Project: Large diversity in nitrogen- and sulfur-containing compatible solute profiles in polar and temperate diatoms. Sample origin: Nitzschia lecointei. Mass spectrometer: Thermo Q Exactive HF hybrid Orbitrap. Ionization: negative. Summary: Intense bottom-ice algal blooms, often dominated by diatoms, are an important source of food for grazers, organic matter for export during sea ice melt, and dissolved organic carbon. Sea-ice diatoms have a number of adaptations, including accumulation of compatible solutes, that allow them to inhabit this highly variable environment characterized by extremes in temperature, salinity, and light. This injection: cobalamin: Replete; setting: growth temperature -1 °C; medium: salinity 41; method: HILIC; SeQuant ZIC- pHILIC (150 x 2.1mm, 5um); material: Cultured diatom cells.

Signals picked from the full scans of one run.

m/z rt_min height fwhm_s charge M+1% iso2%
60.983 0.16 8.8e5 6 - - -
212.075 0.19 8.1e7 99 1 10 4
255.233 0.19 1.6e6 158 - - -
60.983 0.21 1.1e6 12 - - -
132.056 0.22 9.4e5 9 - - -
60.992 0.24 6.4e8 484 - - -
117.928 0.27 1.0e6 40 - - -
60.983 0.30 1.2e6 15 - - -
194.905 0.30 7.5e5 59 - - -
60.983 0.35 1.2e6 16 - - -
107.035 0.35 7.9e5 7 - - -
82.040 0.35 7.7e5 7 - - -
61.987 0.44 5.5e6 33 - - -
106.040 0.48 1.2e7 4 1 6 -
83.024 0.48 4.0e6 4 - - -
107.035 0.48 2.4e6 4 - - -
109.040 0.48 2.0e6 4 - - -
82.040 0.48 1.7e6 5 - - -
91.029 0.48 1.5e6 4 - - -
65.013 0.48 1.5e6 5 - - -
92.024 0.48 1.3e6 5 - - -
132.056 0.48 1.2e6 5 - - -
145.051 0.48 1.0e6 6 - - -
68.013 0.48 7.8e5 7 - - -
60.967 0.67 7.8e5 30 - - -
61.001 0.70 1.2e6 18 - - -
60.984 0.70 8.5e5 10 - - -
248.973 0.73 2.9e7 102 - - -
60.983 0.75 1.2e6 24 - - -
106.040 0.78 1.5e7 3 1 5 -
109.040 0.78 2.0e6 4 - - -
91.029 0.78 1.8e6 4 - - -
107.035 0.78 1.7e6 4 - - -
82.040 0.78 1.5e6 4 - - -
65.013 0.78 1.4e6 8 - - -
132.056 0.78 1.1e6 4 - - -
145.051 0.78 1.1e6 7 - - -
92.024 0.78 9.6e5 7 - - -
120.056 0.78 8.2e5 9 - - -
106.040 0.86 3.5e6 6 - - -
60.983 0.90 1.3e6 13 - - -
61.987 1.03 5.3e6 13 - - -
61.000 1.05 1.1e6 26 - - -
60.983 1.08 1.2e6 9 - - -
83.024 1.25 1.5e6 13 - - -
91.029 1.25 8.6e5 4 - - -
82.040 1.25 8.2e5 7 - - -
60.983 1.30 1.2e6 8 - - -
60.983 1.34 1.1e6 19 - - -
60.967 1.40 9.7e5 7 - - -
106.040 1.43 1.3e7 4 1 4 -
109.040 1.43 1.9e6 4 - - -
107.035 1.43 1.6e6 4 - - -
91.029 1.43 1.5e6 4 - - -
132.056 1.43 1.3e6 4 - - -
82.040 1.43 1.1e6 4 - - -
145.051 1.43 9.3e5 4 - - -
65.013 1.43 8.8e5 6 - - -
92.024 1.43 8.1e5 4 - - -
61.987 1.47 4.9e6 4 - - -
106.040 1.57 4.7e6 4 - - -
83.024 1.57 1.4e6 4 - - -
107.035 1.57 8.1e5 4 - - -
109.040 1.57 7.7e5 5 - - -
82.040 1.57 7.5e5 4 - - -
61.987 1.62 5.2e6 13 - - -
477.305 1.64 2.0e6 7 1 34 -
566.389 1.65 1.3e6 7 1 33 -
60.983 1.65 1.3e6 37 - - -
315.197 1.73 2.5e6 7 1 22 -
247.170 1.75 5.4e7 7 1 17 1
249.186 1.75 3.1e6 7 1 17 -
325.202 1.75 1.1e6 7 1 16 -
317.213 1.76 3.6e6 6 1 22 -
61.000 1.78 1.1e6 21 - - -
199.170 1.79 1.5e7 6 1 11 -
333.208 1.79 1.4e7 7 1 21 3
575.254 1.81 2.6e6 6 1 29 -
337.239 1.82 2.8e6 8 1 24 -
106.040 1.84 9.1e6 4 - - -
349.202 1.84 3.9e6 12 1 22 -
83.024 1.84 1.2e6 7 - - -
311.187 1.85 1.6e6 7 1 21 -
107.035 1.85 1.5e6 4 - - -
132.056 1.85 1.4e6 6 - - -
91.029 1.85 8.5e5 5 - - -
171.138 1.87 2.3e6 13 1 11 16
263.166 1.87 1.8e6 8 1 20 -
61.001 1.87 1.1e6 5 - - -
355.249 1.88 7.9e5 8 1 24 -
172.138 1.90 2.8e6 6 1 13 -
157.123 1.91 5.5e6 6 1 10 -
61.987 1.91 4.9e6 6 - - -
279.161 1.91 9.0e5 8 1 21 -
309.208 1.93 9.3e5 13 - - -
143.107 1.97 2.5e6 9 1 9 -
185.027 1.99 7.5e5 8 - - -
223.134 2.02 2.0e6 7 1 14 -
83.024 2.03 1.4e6 7 - - -
351.218 2.03 1.4e6 8 1 21 -
